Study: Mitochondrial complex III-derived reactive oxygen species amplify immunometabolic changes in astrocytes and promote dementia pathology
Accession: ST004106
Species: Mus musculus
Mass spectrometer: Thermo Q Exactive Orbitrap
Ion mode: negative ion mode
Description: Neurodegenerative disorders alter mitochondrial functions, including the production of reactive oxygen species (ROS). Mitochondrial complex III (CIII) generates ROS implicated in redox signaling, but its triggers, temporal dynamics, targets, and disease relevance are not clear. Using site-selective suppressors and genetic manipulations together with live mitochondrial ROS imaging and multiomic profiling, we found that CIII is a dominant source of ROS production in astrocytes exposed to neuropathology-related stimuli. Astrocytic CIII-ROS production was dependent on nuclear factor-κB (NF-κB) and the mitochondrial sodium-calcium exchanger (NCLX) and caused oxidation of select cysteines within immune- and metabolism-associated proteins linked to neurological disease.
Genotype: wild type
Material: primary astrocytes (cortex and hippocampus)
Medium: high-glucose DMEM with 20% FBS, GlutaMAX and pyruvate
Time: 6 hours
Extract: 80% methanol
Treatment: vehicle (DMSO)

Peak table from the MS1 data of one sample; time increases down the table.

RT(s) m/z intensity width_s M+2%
947 319.063 2.3e5 24 -
947 313.186 8.2e4 24 -
947 347.060 7.5e4 25 -
947 185.090 6.0e4 20 -
947 241.086 5.7e4 31 -
947 162.041 3.2e4 90 -
947 309.104 3.0e4 18 -
948 248.023 1.9e5 24 -
948 204.033 1.1e5 22 -
948 203.056 5.1e4 38 -
948 115.921 4.4e4 15 -
948 154.928 4.1e4 177 -
948 720.958 3.1e4 15 -
950 287.110 3.3e5 27 -
950 227.101 1.7e5 29 -
950 373.194 7.7e4 16 -
950 154.062 7.6e4 77 -
950 239.140 4.2e4 135 -
950 493.153 3.2e4 19 -
950 145.106 3.0e4 18 -
950 531.109 2.9e4 19 -
951 191.029 4.7e4 14 -
951 135.031 3.5e4 19 -
951 169.098 3.1e4 222 -
952 407.068 5.3e4 27 -
952 445.024 4.7e4 29 -
952 347.047 3.2e4 27 -
955 369.113 8.6e4 27 -
955 96.972 3.5e4 24 -
956 429.050 3.9e4 34 -
957 209.934 4.5e4 69 -
960 233.030 6.7e4 17 -
966 286.912 5.3e4 65 -
967 208.934 4.0e5 71 -
967 158.910 5.9e4 11 -
970 210.931 1.6e5 71 -
970 173.095 3.9e4 23 -
970 135.031 3.4e4 22 -
974 313.931 5.9e4 57 -
974 479.122 3.0e4 29 -
975 235.953 2.3e5 65 -
975 232.979 1.2e5 68 -
975 467.034 3.6e4 30 -
976 397.119 8.7e4 28 -
976 145.062 6.7e4 79 -
976 413.022 4.9e4 33 -
976 489.001 3.7e4 32 -
976 565.151 3.5e4 18 -
976 619.304 3.1e4 15 -
978 369.198 1.3e5 19 -
978 445.193 1.1e5 16 -
978 391.040 1.1e5 30 -
978 173.957 8.3e4 65 -
978 369.058 6.3e4 29 -
978 543.170 4.4e4 18 -
978 521.327 3.8e4 16 -
978 451.049 3.0e4 34 -
978 288.909 2.7e4 62 -
979 315.116 2.1e5 25 16
979 347.216 1.6e5 16 -
979 174.102 1.3e5 23 -
979 156.078 8.5e4 22 -
979 154.947 7.2e4 62 -
979 209.081 6.7e4 24 -
979 174.954 6.3e4 65 -
979 231.063 4.6e4 25 -
979 375.053 3.7e4 28 -
979 489.157 3.1e4 18 -
980 293.063 3.2e5 29 -
980 353.072 1.3e5 29 -
980 375.066 7.6e4 32 -
980 467.176 5.6e4 18 -
980 435.074 5.0e4 27 -
980 429.206 4.7e4 14 -
980 467.159 3.0e4 13 -
981 337.110 7.6e4 27 -
981 232.924 5.5e4 60 -
981 258.082 3.4e4 24 -
983 256.111 4.7e4 27 -
983 485.026 2.8e4 23 -
984 457.056 3.8e4 27 -
985 173.098 5.7e4 23 -
985 473.030 4.1e4 34 -
985 201.018 2.9e4 49 -
989 156.912 1.1e5 5 -
993 330.901 3.0e4 17 -
998 187.120 9.3e4 25 -
1002 163.051 2.7e4 166 -
1007 408.890 7.4e4 64 -
1007 157.062 5.4e4 290 -
1010 135.031 4.2e4 82 -
1010 358.018 2.9e4 9 -
1011 342.044 2.8e5 14 -
1011 240.051 1.7e5 16 -
1011 440.021 1.1e5 14 -
1011 424.035 9.5e4 14 -
1011 402.053 7.7e4 14 -
1011 461.989 6.2e4 17 -
1011 172.061 3.3e4 106 -
1012 419.987 2.1e5 13 -
